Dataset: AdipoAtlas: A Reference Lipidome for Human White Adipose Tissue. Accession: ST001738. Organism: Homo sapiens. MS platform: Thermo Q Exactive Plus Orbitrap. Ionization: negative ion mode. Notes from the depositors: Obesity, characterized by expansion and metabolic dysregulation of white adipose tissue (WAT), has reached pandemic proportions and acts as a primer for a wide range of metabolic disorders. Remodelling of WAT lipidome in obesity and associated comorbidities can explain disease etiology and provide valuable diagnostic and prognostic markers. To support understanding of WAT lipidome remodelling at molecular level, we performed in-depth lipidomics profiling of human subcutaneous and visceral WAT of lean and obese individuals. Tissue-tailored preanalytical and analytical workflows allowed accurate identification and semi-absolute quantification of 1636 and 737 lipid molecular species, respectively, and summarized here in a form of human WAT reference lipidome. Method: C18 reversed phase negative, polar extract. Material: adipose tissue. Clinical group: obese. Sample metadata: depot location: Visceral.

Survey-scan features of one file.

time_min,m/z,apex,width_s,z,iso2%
21.50,927.678,4.4e5,18,1,-
21.50,917.650,4.2e4,19,1,-
21.53,1063.653,1.0e5,21,-,-
21.53,1132.643,3.9e4,21,-,-
21.54,799.667,3.8e4,18,-,-
21.56,929.685,6.9e4,17,-,-
21.56,265.875,6.8e4,172,-,-
21.57,671.595,1.1e5,10,-,-
21.57,970.756,1.0e5,11,-,-
21.60,680.620,1.1e6,10,1,11
21.60,697.610,1.2e5,10,1,-
21.60,672.587,7.7e4,9,1,-
21.60,1199.627,4.4e4,25,-,-
21.61,670.591,2.4e5,10,-,-
21.61,971.759,7.4e4,10,-,-
21.61,1131.640,6.6e4,21,-,-
21.61,1061.775,5.1e4,21,-,-
21.62,706.635,1.2e5,10,1,-
21.64,1062.778,4.5e4,12,-,-
21.64,748.607,3.7e4,8,1,-
21.65,112.983,4.7e4,6,-,-
21.65,396.891,3.9e4,158,-,-
21.70,160.976,1.9e5,13,-,-
21.71,158.978,1.2e6,165,-,-
21.71,191.946,5.3e4,153,-,-
21.71,462.880,4.8e4,92,-,-
21.74,695.630,5.0e4,11,1,-
21.77,678.641,6.1e5,10,1,11
21.77,668.612,1.3e5,10,1,28
21.77,692.656,4.3e4,10,1,-
21.78,652.625,5.4e4,10,-,-
21.79,134.866,4.7e5,3,-,-
21.85,160.976,1.9e5,106,-,-
21.85,644.851,5.7e4,96,-,-
21.86,492.899,5.4e4,89,-,-
21.86,356.924,4.1e4,24,-,-
21.89,873.707,6.7e4,26,-,-
21.93,176.952,3.7e4,110,-,-
21.94,370.887,5.4e4,113,-,-
21.95,1075.790,9.8e4,12,1,-
21.99,984.771,1.3e5,18,-,-
21.99,696.642,1.8e5,11,-,-
22.02,687.607,7.8e4,10,1,-
22.03,985.775,8.4e4,11,-,-
22.03,808.613,4.8e4,11,-,-
22.03,720.651,3.8e4,20,-,-
22.04,711.626,2.0e5,11,1,12
22.04,300.902,1.1e5,181,-,-
22.04,515.897,5.8e4,125,-,-
22.04,720.632,4.6e4,8,-,-
22.06,312.875,4.2e4,89,-,-
22.07,684.607,4.8e5,11,1,30
22.08,762.623,4.4e4,10,1,-
22.08,651.871,4.0e4,36,-,-
22.08,974.743,3.9e4,18,-,-
22.11,447.909,5.8e4,129,-,-
22.14,230.766,4.3e4,71,-,-
22.15,310.931,6.0e5,182,-,-
22.15,115.921,4.3e5,99,-,-
22.15,526.855,5.5e4,42,-,-
22.17,216.937,6.3e4,66,-,-
22.18,514.893,5.4e5,179,-,-
22.18,368.889,1.5e5,176,-,-
22.18,504.864,1.3e5,118,-,-
22.18,598.855,6.0e4,88,-,-
22.18,394.892,4.9e4,78,-,-
22.20,115.921,4.8e5,10,-,-
22.20,582.881,3.9e5,125,-,-
22.20,594.854,6.6e4,91,-,-
22.21,244.888,4.0e4,110,-,-
22.22,506.861,4.7e4,90,-,-
22.23,181.976,4.4e4,42,-,-
22.25,530.867,5.9e4,94,-,-
22.28,436.877,1.2e5,158,-,-
22.28,576.864,7.9e4,89,-,-
22.28,438.874,4.3e4,106,-,-
22.29,989.761,4.1e4,8,-,-
22.32,998.788,2.0e5,13,1,24
22.33,988.757,4.4e4,10,-,-
22.37,776.639,7.4e4,9,-,-
22.37,726.645,1.2e5,11,-,-
22.38,452.862,4.1e4,67,-,-
22.39,711.661,4.8e4,11,-,-
22.40,698.622,6.7e5,11,-,-
22.41,700.618,1.9e5,10,1,-
22.41,822.629,8.5e4,10,-,-
22.42,725.641,2.6e5,11,-,-
22.42,662.643,4.4e4,8,1,-
22.43,734.647,7.0e4,9,1,-
22.43,560.886,4.5e4,105,-,-
22.44,699.626,3.1e5,10,-,-
22.44,712.838,4.8e4,73,-,-
22.44,823.632,4.7e4,11,-,-
22.48,458.879,9.1e4,134,-,-
22.48,574.849,4.4e4,115,-,-
22.51,650.868,2.4e5,123,-,-
22.52,443.897,4.2e4,78,-,-
22.52,666.842,4.1e4,113,-,-
22.54,263.877,1.3e5,196,-,-
22.54,634.891,8.8e4,103,-,-
